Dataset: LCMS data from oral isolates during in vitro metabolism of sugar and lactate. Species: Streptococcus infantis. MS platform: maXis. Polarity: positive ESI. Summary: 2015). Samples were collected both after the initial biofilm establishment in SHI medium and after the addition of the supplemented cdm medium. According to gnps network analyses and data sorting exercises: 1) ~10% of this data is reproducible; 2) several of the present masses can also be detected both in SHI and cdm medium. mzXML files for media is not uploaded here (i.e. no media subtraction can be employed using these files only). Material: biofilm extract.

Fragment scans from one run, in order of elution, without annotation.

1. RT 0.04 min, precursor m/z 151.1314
# MAIN PEAKS (> 25 %)
132.0013,134.0946,135.1043,151.1292
# OTHER PEAKS (≤ 25 %)
94.0731,103.0528,113.9366,113.9642,116.9332,120.0792,122.0970,125.9959,132.1568,134.0119,134.9419,136.1071,137.0772,137.1285,137.9407

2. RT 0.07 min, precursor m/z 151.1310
# MAIN PEAKS (> 25 %)
134.0956,135.1048
# OTHER PEAKS (≤ 25 %)
94.0731,95.0717,96.0679,104.0106,104.0492,120.0815,121.0785,124.0155,130.9675,131.0700,132.0082,132.0790,134.9419,135.0552,136.1077,139.0578,149.0237,151.1308

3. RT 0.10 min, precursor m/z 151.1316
# MAIN PEAKS (> 25 %)
134.0968,135.1040
# OTHER PEAKS (≤ 25 %)
94.0672,103.0578,108.0847,109.0905,115.0555,116.0536,117.0576,119.0138,120.0809,121.0844,131.0722,136.1070,137.1064,148.1091,151.1306

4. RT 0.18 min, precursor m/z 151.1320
# MAIN PEAKS (> 25 %)
134.0965,135.1035
# OTHER PEAKS (≤ 25 %)
90.9908,91.0725,94.0691,105.9988,106.0664,107.0735,108.0813,110.9797,115.0637,120.0803,122.0942,123.0178,123.0972,131.0698,132.0788,133.0067,136.1079,137.1084,149.1149,151.1300

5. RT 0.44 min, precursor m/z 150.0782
# MAIN PEAKS (> 25 %)
135.1032,150.0766
# OTHER PEAKS (≤ 25 %)
94.0382,104.0064,105.0631,106.0664,107.0745,108.0448,110.9767,114.9712,119.0332,119.0723,120.0810,123.0655,132.0074,133.0503,134.0958,135.0295,135.0541,136.0116,136.1071,148.0629

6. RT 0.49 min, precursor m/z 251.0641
# MAIN PEAKS (> 25 %)
136.0614
# OTHER PEAKS (≤ 25 %)
119.0368,120.0471,127.0545,137.0630,155.0823,165.0110,170.9823,182.9310,188.9965,198.1106,201.0741,205.0073,208.2054,212.9677,213.9214,225.0000,229.0090,233.0461,246.9757,248.0685,251.0614

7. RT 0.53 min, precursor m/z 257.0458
# MAIN PEAKS (> 25 %)
217.0546,229.0471,237.0606,239.0302,257.0427
# OTHER PEAKS (≤ 25 %)
113.0566,149.0089,155.0788,162.0284,177.0572,177.9985,180.0355,193.0273,193.1172,210.1195,211.0448,214.1078,215.9522,219.0503,235.0674,238.2500,247.0634

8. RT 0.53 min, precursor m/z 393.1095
# MAIN PEAKS (> 25 %)
229.0471,239.0326,257.0426,258.0472,275.0552
# OTHER PEAKS (≤ 25 %)
157.0189,199.1429,221.0917,226.0043,236.0984,239.0863,240.0381,261.0480,274.0247,276.0529,289.9382,307.9880,338.9969,351.3218,377.1326,383.0936,393.1078

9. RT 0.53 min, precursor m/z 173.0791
# MAIN PEAKS (> 25 %)
173.0774
# OTHER PEAKS (≤ 25 %)
88.0161,100.9882,109.0994,110.0925,113.9364,123.0465,125.0725,128.9843,129.1018,132.0103,132.0301,136.9326,145.0754,150.0164,153.0173,153.0616,153.0961,155.0763,157.9980,164.0410,171.0709

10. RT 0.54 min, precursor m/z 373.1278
# MAIN PEAKS (> 25 %)
235.0672,371.1290,373.1264
# OTHER PEAKS (≤ 25 %)
125.0280,155.0807,162.0323,174.9871,178.0676,180.0420,217.0552,217.0826,219.0517,221.0896,229.0422,237.0643,239.0401,247.0641,257.0428,316.0522,319.9881,329.0078,339.6770

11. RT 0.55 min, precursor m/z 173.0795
# MAIN PEAKS (> 25 %)
173.0776
# OTHER PEAKS (≤ 25 %)
98.9744,102.0389,105.0278,108.0494,108.9782,109.0281,112.9762,127.0882,128.9865,130.0624,131.9942,132.0477,136.9279,141.9782,143.0593,150.9783,155.9730,156.9591,160.9662,170.9875,171.0838

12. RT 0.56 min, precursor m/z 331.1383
# MAIN PEAKS (> 25 %)
177.0623
# OTHER PEAKS (≤ 25 %)
103.9638,131.0023,141.0266,153.0763,163.1475,165.0008,169.0465,177.0101,177.0223,177.0263,178.0672,194.0310,196.0784,209.0017,239.0352,257.0430,266.0720,266.2538,275.1731,289.0848,329.2503

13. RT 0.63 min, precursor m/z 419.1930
# MAIN PEAKS (> 25 %)
221.0888
# OTHER PEAKS (≤ 25 %)
131.0014,149.0259,170.0104,182.9956,186.9609,201.0599,203.0458,213.0519,218.1599,223.0876,223.1114,239.0954,259.0677,265.0211,267.0955,288.1212,318.0691,323.9447,331.2098,348.0949,374.0750

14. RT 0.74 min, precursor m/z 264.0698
# MAIN PEAKS (> 25 %)
107.0490,113.0721,131.0834,136.0732,139.0905,141.0632,149.0317,150.0817,181.0968,194.0669,201.0191,203.0767,208.0532,214.0553,221.0891,222.1040,241.0753
# OTHER PEAKS (≤ 25 %)
139.0060,150.0382,164.9993,223.0578,232.0700

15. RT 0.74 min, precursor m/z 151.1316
# MAIN PEAKS (> 25 %)
134.0954,135.1035,151.1297
# OTHER PEAKS (≤ 25 %)
92.0494,94.0729,106.0643,107.0463,120.0788,121.0829,122.0975,129.0226,130.9650,131.0925,132.0071,134.0024,134.0692,136.1060,139.0047

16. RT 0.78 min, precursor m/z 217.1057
# MAIN PEAKS (> 25 %)
217.1040
# OTHER PEAKS (≤ 25 %)
89.9969,128.9819,130.9968,146.9935,147.9854,150.9880,153.0123,157.0375,165.0084,170.9120,171.0812,172.1135,173.0129,174.9870,177.0258,182.1163,190.1445,195.1302,197.0392,201.1248,208.0159

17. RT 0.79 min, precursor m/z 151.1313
# MAIN PEAKS (> 25 %)
134.0952,135.1037
# OTHER PEAKS (≤ 25 %)
106.0725,107.0507,110.0361,117.0676,118.9702,120.0820,121.0797,122.0924,122.9625,124.0707,128.0209,132.0013,132.0810,134.0576,134.1544,136.1052,138.0900,148.1089,149.0696

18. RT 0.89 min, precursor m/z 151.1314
# MAIN PEAKS (> 25 %)
120.0812,134.0955,135.1041,136.1077,151.1317
# OTHER PEAKS (≤ 25 %)
91.0535,93.0680,104.0450,106.0623,107.0741,110.0069,116.9299,117.9500,122.0959,132.0026,132.9950,137.1073,137.9755,149.0162,149.0648

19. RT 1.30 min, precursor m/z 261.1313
# MAIN PEAKS (> 25 %)
261.1302
# OTHER PEAKS (≤ 25 %)
113.9598,125.0324,130.9991,171.1073,173.1072,174.9950,175.1503,176.0443,177.0121,181.1373,184.0579,198.0042,213.9359,221.0768,222.0514,230.0734,233.0625,237.0258,237.0534,241.0288,259.1125

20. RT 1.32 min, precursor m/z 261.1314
# MAIN PEAKS (> 25 %)
261.1296
# OTHER PEAKS (≤ 25 %)
98.9586,109.0655,112.9888,113.0756,113.1095,120.0799,127.0859,133.0412,136.0769,148.0363,155.0798,166.9622,171.1116,175.0029,195.1442,233.0656,236.0862,237.1148,238.9447,252.0811,259.1108

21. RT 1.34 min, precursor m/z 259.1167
# MAIN PEAKS (> 25 %)
125.9889,161.0646,167.0728,171.0291,171.1072,182.0760,189.1004,193.0038,194.9996,211.0841,212.9212,216.0311,219.1045,247.1071,257.0880,257.1205,257.1836,257.2475,259.1158
# OTHER PEAKS (≤ 25 %)
166.9082,174.9842,185.0798

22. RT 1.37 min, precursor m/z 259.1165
# MAIN PEAKS (> 25 %)
259.1128
# OTHER PEAKS (≤ 25 %)
113.0988,158.0589,160.1365,169.0982,171.1190,173.0469,174.9659,174.9975,181.0810,185.0609,187.0234,187.0833,187.1459,195.2052,206.0743,218.0629,218.0981,224.0248,249.0410,257.0911,257.2482

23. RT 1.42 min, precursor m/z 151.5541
# MAIN PEAKS (> 25 %)
135.1028
# OTHER PEAKS (≤ 25 %)
92.9509,110.0111,110.9734,111.0929,120.0779,121.0807,122.0133,123.0089,123.0597,131.9994,132.0719,132.9241,134.0949,135.0712,136.1094,141.0194,150.0163

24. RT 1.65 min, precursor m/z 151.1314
# MAIN PEAKS (> 25 %)
134.0943,135.1046,151.1313
# OTHER PEAKS (≤ 25 %)
91.0516,97.0632,104.0064,111.0111,116.9317,121.0257,123.0799,128.0254,132.0030,132.0811,133.0044,135.1452,136.1088,139.0177,149.1158

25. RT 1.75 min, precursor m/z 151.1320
# MAIN PEAKS (> 25 %)
132.0027,134.0956,135.1033,151.1317
# OTHER PEAKS (≤ 25 %)
91.0497,103.0587,104.0064,107.0711,110.0591,111.0804,115.0544,118.0278,120.0820,122.0902,124.9991,128.9639,130.0147,131.0315,135.1476,136.1069,146.9897

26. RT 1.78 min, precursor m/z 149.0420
# MAIN PEAKS (> 25 %)
134.0958,135.1035
# OTHER PEAKS (≤ 25 %)
106.0675,107.0752,108.0163,110.9713,120.0755,121.0808,124.0129,130.0692,132.0033,134.0139,134.9556,135.0643,136.1065,140.0370,146.9897,147.0307

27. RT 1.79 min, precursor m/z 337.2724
# MAIN PEAKS (> 25 %)
137.9685,150.9759,159.0454,168.9870,240.0813,243.0425,249.0694,249.0914,261.0535,263.0938,267.0760,279.0643,280.9374,289.0501,289.3589,291.0371,313.0746,323.6583,335.2551
# OTHER PEAKS (≤ 25 %)
204.0254,244.9906,332.1232

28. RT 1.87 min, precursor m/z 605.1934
# MAIN PEAKS (> 25 %)
283.1064,299.0666,317.0787,335.0886,345.0730,363.0875
# OTHER PEAKS (≤ 25 %)
136.0049,156.1373,197.9818,285.1796,287.8341,319.0346,331.9418,337.1053,344.0484,345.1345,346.0721,349.0090,364.0889,410.1520,556.3422,559.1843

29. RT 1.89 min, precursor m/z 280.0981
# MAIN PEAKS (> 25 %)
105.0543,123.9998,147.0959,148.0871,153.0615,154.0727,155.0624,173.1360,177.0995,183.0306,207.9872,216.0428,218.0982,219.1134,222.0455,227.0046,229.0481,233.0665,236.0739,237.0657,261.1223,263.0775

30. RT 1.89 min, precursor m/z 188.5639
# MAIN PEAKS (> 25 %)
107.0472,168.0494,177.0543
# OTHER PEAKS (≤ 25 %)
100.9882,118.9594,121.9693,123.9444,128.0299,128.9691,132.0376,133.0526,133.9678,138.0480,144.0536,146.0502,149.1134,150.0358,155.0698,163.9466,170.0078,170.0623,171.9961

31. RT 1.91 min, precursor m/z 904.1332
# MAIN PEAKS (> 25 %)
283.1026,644.0085,645.0159,705.9854
# OTHER PEAKS (≤ 25 %)
284.1028,324.0521,362.0635,380.0572,439.9812,444.4928,513.2092,578.0012,582.9303,616.0770,644.9777,645.1415,646.0441,652.2327,661.9818,723.9907,745.9873,861.0189

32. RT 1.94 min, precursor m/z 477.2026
# MAIN PEAKS (> 25 %)
253.0828,281.0802,283.1037,299.0888,300.0892,317.1010,477.2009
# OTHER PEAKS (≤ 25 %)
151.1299,207.0869,235.0719,256.0462,271.1013,279.1289,282.0850,284.1068,289.1014,301.0952,301.1205,379.1382,443.1637,461.2251,461.3063

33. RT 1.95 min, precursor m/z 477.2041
# MAIN PEAKS (> 25 %)
281.0798,283.1046,299.0906,317.1016
# OTHER PEAKS (≤ 25 %)
197.1255,219.1072,235.0756,253.0866,254.0956,271.0963,282.0788,284.1079,289.1023,290.1112,300.0960,310.0802,318.0997,319.1085,431.2026,449.2018,461.2216,462.2217

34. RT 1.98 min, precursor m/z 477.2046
# MAIN PEAKS (> 25 %)
283.1045
# OTHER PEAKS (≤ 25 %)
219.1113,235.0749,253.0855,271.0952,280.0965,281.0798,282.0777,284.1071,289.1046,299.0891,300.0926,301.1103,317.0993,477.2012

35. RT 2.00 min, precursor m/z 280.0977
# MAIN PEAKS (> 25 %)
234.1096,280.0950
# OTHER PEAKS (≤ 25 %)
107.0474,137.1329,139.0248,154.0858,158.0430,165.0289,168.0466,173.0810,175.0045,197.1352,215.0406,219.1113,235.0751,239.1293,247.2260,249.1197,253.0815,254.0852,262.1245,271.0962

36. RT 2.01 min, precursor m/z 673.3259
# MAIN PEAKS (> 25 %)
280.0939,281.0801,299.0902,317.1002,410.1540,477.1983,495.2109
# OTHER PEAKS (≤ 25 %)
261.1208,271.0945,282.0860,300.0925,318.0949,319.0965,335.0924,378.1498,379.1732,410.6526,411.1520,449.2124,478.2025,496.2134,541.2325

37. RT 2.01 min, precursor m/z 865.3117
# MAIN PEAKS (> 25 %)
299.0695,317.0780,335.0906,345.0726,363.0852,559.1827,605.1903,606.1934
# OTHER PEAKS (≤ 25 %)
300.0732,318.0866,333.0467,336.0916,337.0891,346.0807,347.0941,364.0866,365.0868,382.1125,560.1915,603.1637,607.1885,609.1850

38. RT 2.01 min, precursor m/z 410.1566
# MAIN PEAKS (> 25 %)
280.0959
# OTHER PEAKS (≤ 25 %)
98.0618,107.0475,136.0749,141.9782,150.0456,155.0780,189.1004,205.1327,213.0839,261.1182,262.1276,264.0436,281.1036,282.1037,299.0699,313.1189,317.0786,323.6690,335.0909,359.0669,376.0639

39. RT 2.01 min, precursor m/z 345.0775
# MAIN PEAKS (> 25 %)
193.0193,197.1267,257.1030,299.0718,317.0764,318.0849,335.0919,345.0773
# OTHER PEAKS (≤ 25 %)
139.1281,165.0314,169.1397,175.0036,211.0418,222.9920,229.0436,266.1103,280.0916,283.1055,300.1107,301.1225,319.1142,336.0977

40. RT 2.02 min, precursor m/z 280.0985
# MAIN PEAKS (> 25 %)
280.0950
# OTHER PEAKS (≤ 25 %)
107.0498,119.0527,136.0765,149.0178,153.0665,155.0822,176.0522,185.0826,191.0182,193.0202,211.0378,219.1107,227.0766,234.1057,234.1301,241.0134,243.1282,244.0569,249.1259,261.1237,278.1722

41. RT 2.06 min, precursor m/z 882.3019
# MAIN PEAKS (> 25 %)
315.0418,333.0524,335.0883,361.0454,362.0591,380.0710,621.1649,622.1840,623.1843
# OTHER PEAKS (≤ 25 %)
283.1097,317.0406,334.0450,335.0486,336.0955,337.0605,363.0501,366.0202,382.0852,575.1590,576.1666,577.1615,620.1559

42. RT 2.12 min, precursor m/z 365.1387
# MAIN PEAKS (> 25 %)
365.1335
# OTHER PEAKS (≤ 25 %)
128.9819,183.1059,204.9303,231.0584,235.0353,244.0693,253.0805,257.9445,282.0859,283.1011,297.1083,299.0826,300.0726,304.1128,317.0783,325.0954,327.2159,331.2749,343.1049,356.3604,363.0850

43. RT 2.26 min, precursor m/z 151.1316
# MAIN PEAKS (> 25 %)
120.0817,134.0954,135.1041,136.1066,151.1307
# OTHER PEAKS (≤ 25 %)
91.0535,106.0684,107.0710,115.0501,117.0676,119.0744,121.0238,121.0829,122.0946,134.9416,135.0017,136.1651,149.0283,149.0574

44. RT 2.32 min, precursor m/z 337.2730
# MAIN PEAKS (> 25 %)
168.0801,168.8913,181.0516,183.9579,205.0016,207.0612,239.0862,254.2438,254.9265,270.0111,295.0708,295.1255,295.1939,296.1589,299.0922,313.2166,315.0622,316.1441,318.7965,320.8822,334.0845,335.2560

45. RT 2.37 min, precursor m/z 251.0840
# MAIN PEAKS (> 25 %)
251.0824
# OTHER PEAKS (≤ 25 %)
92.0551,105.9967,122.0616,128.0491,133.0021,134.9763,146.9969,163.0991,178.0993,188.0182,193.1531,204.1163,206.9266,209.0821,218.1746,221.1033,225.9951,229.0963,230.1488,241.0936,249.1199

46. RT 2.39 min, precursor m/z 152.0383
# MAIN PEAKS (> 25 %)
135.1031,150.1277
# OTHER PEAKS (≤ 25 %)
67.0398,120.0821,124.0707,128.0186,132.0041,134.0922,134.8839,136.1087,137.1678,149.1182,150.0139

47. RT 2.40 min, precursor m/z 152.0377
# MAIN PEAKS (> 25 %)
134.0939,135.1026,150.1261
# OTHER PEAKS (≤ 25 %)
88.9690,92.9490,104.0612,108.0225,108.0763,110.0069,110.9744,112.1337,116.9923,118.0711,118.9203,120.0842,121.0895,128.9842,136.1079,138.0924,150.1529

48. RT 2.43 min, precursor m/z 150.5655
# MAIN PEAKS (> 25 %)
134.0960,135.1029
# OTHER PEAKS (≤ 25 %)
91.0535,93.0680,107.0731,111.1454,118.0686,120.0793,122.9846,128.0209,131.0538,132.0015,132.0830,133.0205,134.1176,135.1272,136.1072,138.1602,139.1210,148.0629,148.1162

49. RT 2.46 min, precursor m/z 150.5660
# MAIN PEAKS (> 25 %)
135.1028
# OTHER PEAKS (≤ 25 %)
103.0526,106.0603,107.0484,107.0731,109.0654,111.0803,116.0492,119.9164,120.0776,122.0990,125.0769,131.9981,132.0673,133.0595,134.0950,136.1061,149.0575

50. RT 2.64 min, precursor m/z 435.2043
# MAIN PEAKS (> 25 %)
251.0801
# OTHER PEAKS (≤ 25 %)
97.9691,112.9867,125.0658,181.0973,207.0995,209.0668,211.0898,229.0029,251.8725,252.0846,253.0777,253.9170,267.0596,269.0994,271.0749,271.2552,285.0519,287.0917,299.1151,317.1463,415.0677

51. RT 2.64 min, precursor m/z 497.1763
# MAIN PEAKS (> 25 %)
219.0397,285.0563,303.0679,313.0497,331.0617
# OTHER PEAKS (≤ 25 %)
211.0998,237.0579,255.0597,259.0933,263.0710,267.0485,269.0789,287.0583,287.0894,305.0658,314.0524,327.1872,333.0603,334.0554,452.1732,469.2263,471.2336

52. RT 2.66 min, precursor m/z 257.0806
# MAIN PEAKS (> 25 %)
181.0967,257.0799
# OTHER PEAKS (≤ 25 %)
125.0714,131.0060,136.0096,137.0420,153.0443,160.0811,164.0894,167.0471,172.0249,179.0870,182.0960,194.0809,199.0417,200.9189,219.0444,222.9866,225.0150,237.0567,248.0744,255.0855

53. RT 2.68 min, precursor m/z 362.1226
# MAIN PEAKS (> 25 %)
181.0964,229.0980,257.0792
# OTHER PEAKS (≤ 25 %)
119.0310,182.1002,190.0705,191.2054,219.0460,237.0502,241.0451,248.0754,249.0726,255.0643,258.0777,267.0430,273.0727,285.0558,291.0750,303.0688,321.0784,332.0729,362.1175

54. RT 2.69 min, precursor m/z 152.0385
# MAIN PEAKS (> 25 %)
134.0941,135.1039,150.1271
# OTHER PEAKS (≤ 25 %)
106.0009,110.9734,116.9286,119.0723,120.0806,121.0830,127.0119,128.0187,128.0525,132.0024,133.0664,135.0411,136.1105,137.1073,140.0380

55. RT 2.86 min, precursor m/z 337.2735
# MAIN PEAKS (> 25 %)
337.2708
# OTHER PEAKS (≤ 25 %)
112.9888,128.9978,155.1169,167.1165,215.9960,241.0010,250.9795,253.1724,262.1326,277.1011,278.0726,280.1007,285.0620,292.0327,292.1143,295.0947,315.0622,315.1541,316.0698,331.2170,333.1213

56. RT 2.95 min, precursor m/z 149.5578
# MAIN PEAKS (> 25 %)
134.0966,135.1030
# OTHER PEAKS (≤ 25 %)
106.0664,110.9775,120.0340,120.0804,121.0829,122.0616,123.1038,124.0529,130.0078,130.0646,131.9987,136.1075,137.1142,138.0479,141.0052

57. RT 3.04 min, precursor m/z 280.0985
# MAIN PEAKS (> 25 %)
265.0963,280.0953
# OTHER PEAKS (≤ 25 %)
123.9687,125.0680,128.0457,130.0396,135.1220,156.0503,168.0466,168.0904,177.0519,195.0908,196.0933,207.0583,209.1054,210.1136,223.0905,237.0997,238.1015,246.1163,258.0852,261.1234

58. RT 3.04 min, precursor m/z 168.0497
# MAIN PEAKS (> 25 %)
91.0554,104.0490,110.9755,115.0553,118.0170,120.0820,123.0796,125.9849,129.0498,135.0503,137.0443,137.0653,142.0565,143.0711,148.0484,148.9991,150.0344,152.9753,155.0401,155.0772,159.0453,166.1198

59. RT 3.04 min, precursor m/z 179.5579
# MAIN PEAKS (> 25 %)
128.0447,150.0375,168.0487,177.0531
# OTHER PEAKS (≤ 25 %)
91.0545,119.0410,120.0777,123.0376,128.9526,132.0833,136.0397,137.0476,141.0664,142.0470,145.0477,152.1224,156.0528,158.0530,159.0413,160.0509,168.0259,175.0529

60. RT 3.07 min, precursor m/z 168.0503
# MAIN PEAKS (> 25 %)
105.0726,106.9722,107.0504,110.9734,115.0517,121.9671,123.0950,125.9849,130.9581,131.9301,139.0693,140.0474,141.0596,142.0588,143.0544,152.0635,154.0381,165.0902,166.0428
# OTHER PEAKS (≤ 25 %)
94.9843,100.9882,155.0772
